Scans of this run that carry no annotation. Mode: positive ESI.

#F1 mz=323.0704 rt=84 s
84.0434 / 4; 112.0505 / 9; 119.0352 / 4; 126.0672 / 11; 136.0613 / 100; 152.0574 / 13

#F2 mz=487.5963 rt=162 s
81.0353 / 7; 110.0331 / 3; 112.0515 / 5; 136.0622 / 100; 137.0634 / 10; 152.0571 / 53; 153.0579 / 5; 216.0879 / 22; 332.0755 / 4

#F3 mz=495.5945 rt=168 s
81.0347 / 9; 112.0499 / 9; 133.0652 / 2; 135.0308 / 4; 136.0615 / 45; 137.0662 / 3; 152.0568 / 100; 153.0598 / 10; 161.0606 / 3; 216.0881 / 23; 217.0903 / 4; 232.0857 / 4

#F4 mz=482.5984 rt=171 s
81.0342 / 9; 126.0665 / 5; 135.0314 / 4; 136.0620 / 100; 137.0634 / 8; 152.0569 / 40; 153.0589 / 3; 161.0593 / 3; 216.0878 / 16; 217.0910 / 3

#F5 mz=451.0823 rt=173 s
81.0343 / 10; 86.0943 / 2; 95.0237 / 3; 97.0283 / 3; 112.0508 / 100; 113.0532 / 6; 136.0632 / 13; 137.0643 / 4; 143.1186 / 3; 152.0579 / 14; 159.1147 / 2; 161.0599 / 7; 192.0777 / 7

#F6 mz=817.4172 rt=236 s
102.0549 / 10; 146.0628 / 8; 169.0962 / 12; 174.0586 / 28; 240.1355 / 33; 259.0925 / 47; 303.1010 / 58; 304.1048 / 10; 311.1708 / 16; 315.2042 / 25; 408.2249 / 11; 432.1438 / 100; 433.1467 / 21; 451.2627 / 9; 479.2610 / 31; 503.2212 / 10; 516.7952 / 11; 531.2110 / 48; 532.2144 / 21; 554.3304 / 34; 555.3329 / 10; 602.2472 / 21; 603.2491 / 9; 718.3880 / 9; 793.4541 / 30; 794.4548 / 12; 814.3853 / 16; 815.3949 / 8

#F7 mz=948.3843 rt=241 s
102.0557 / 30; 158.0445 / 15; 217.0826 / 19; 245.0765 / 97; 259.0924 / 23; 273.0724 / 65; 274.0745 / 12; 356.1083 / 22; 374.1207 / 42; 384.1028 / 16; 402.1142 / 100; 403.1170 / 21; 531.1573 / 84; 532.1599 / 22; 600.1768 / 28; 618.1895 / 18; 683.2139 / 40; 684.2213 / 11; 701.2256 / 34; 702.2265 / 15; 772.2626 / 67; 773.2664 / 19; 790.2719 / 15; 894.3417 / 67; 895.3453 / 35; 896.3510 / 19; 903.3561 / 19; 904.3520 / 10

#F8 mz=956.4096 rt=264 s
172.0607 / 19; 217.0825 / 9; 245.0768 / 51; 246.0810 / 7; 287.0874 / 50; 369.1278 / 12; 388.1357 / 7; 416.1299 / 100; 417.1338 / 20; 501.2223 / 12; 529.2144 / 67; 530.2194 / 21; 531.2203 / 6; 557.1891 / 10; 600.2521 / 69; 601.2538 / 21; 602.2526 / 6; 671.2871 / 54; 672.2903 / 22; 673.2948 / 6; 701.2411 / 9; 784.3723 / 21; 785.3759 / 11; 815.2856 / 9; 883.4429 / 9; 930.3133 / 16; 931.3171 / 8; 956.4079 / 20

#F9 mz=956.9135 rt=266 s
172.0596 / 21; 217.0816 / 10; 245.0775 / 54; 256.1672 / 8; 287.0863 / 32; 358.1630 / 11; 369.1246 / 15; 416.1306 / 100; 417.1354 / 19; 501.2248 / 15; 511.2084 / 10; 529.2144 / 77; 530.2177 / 19; 557.1948 / 11; 600.2519 / 61; 601.2527 / 21; 602.2611 / 8; 644.2232 / 6; 671.2914 / 40; 672.2946 / 17; 701.2439 / 7; 784.3740 / 15; 785.3699 / 7; 815.2725 / 11; 883.4465 / 12; 930.3033 / 15; 931.3220 / 9; 956.9141 / 14

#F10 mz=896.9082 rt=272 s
172.0603 / 22; 245.0765 / 68; 246.0804 / 9; 250.1216 / 13; 256.1663 / 12; 287.0877 / 46; 288.0895 / 7; 358.1627 / 7; 388.1366 / 9; 416.1308 / 100; 417.1327 / 25; 438.1851 / 13; 501.2185 / 12; 511.2036 / 7; 529.2141 / 84; 530.2177 / 25; 582.2389 / 15; 600.2516 / 82; 601.2543 / 30; 671.2880 / 68; 672.2914 / 25; 696.2807 / 13; 784.3717 / 27; 785.3780 / 13; 811.3058 / 22; 812.3090 / 9; 883.4385 / 15; 884.4438 / 7

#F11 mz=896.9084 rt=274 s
102.0556 / 7; 172.0604 / 30; 217.0812 / 9; 245.0769 / 73; 246.0797 / 13; 250.1222 / 13; 256.1672 / 10; 287.0875 / 54; 388.1343 / 11; 416.1299 / 100; 417.1346 / 20; 438.1851 / 10; 501.2187 / 10; 511.2062 / 9; 529.2139 / 73; 530.2170 / 17; 582.2376 / 12; 600.2515 / 68; 601.2547 / 24; 602.2534 / 6; 671.2896 / 43; 672.2896 / 17; 696.2797 / 14; 784.3734 / 18; 785.3747 / 9; 811.3088 / 21; 812.3093 / 11; 883.4431 / 8

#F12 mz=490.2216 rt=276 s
86.0981 / 11; 104.1085 / 12; 110.0732 / 5; 125.0031 / 12; 129.1040 / 7; 130.0492 / 5; 131.0474 / 6; 133.0658 / 6; 162.0238 / 5; 172.0432 / 9; 179.0465 / 5; 184.0739 / 100; 193.0877 / 5; 233.1679 / 5; 472.2082 / 5; 490.2231 / 6

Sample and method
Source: Kyphosus hawaiiensis
Mass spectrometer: maXis
Preparation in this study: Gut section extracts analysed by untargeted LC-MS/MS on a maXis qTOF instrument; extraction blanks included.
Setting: farmed
Treatment: mixed Sargassum and Gracilaria diet
Material: pyloric caeca
Dataset: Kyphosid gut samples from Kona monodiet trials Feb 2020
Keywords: fish, seaweed, digestion, metabolomics
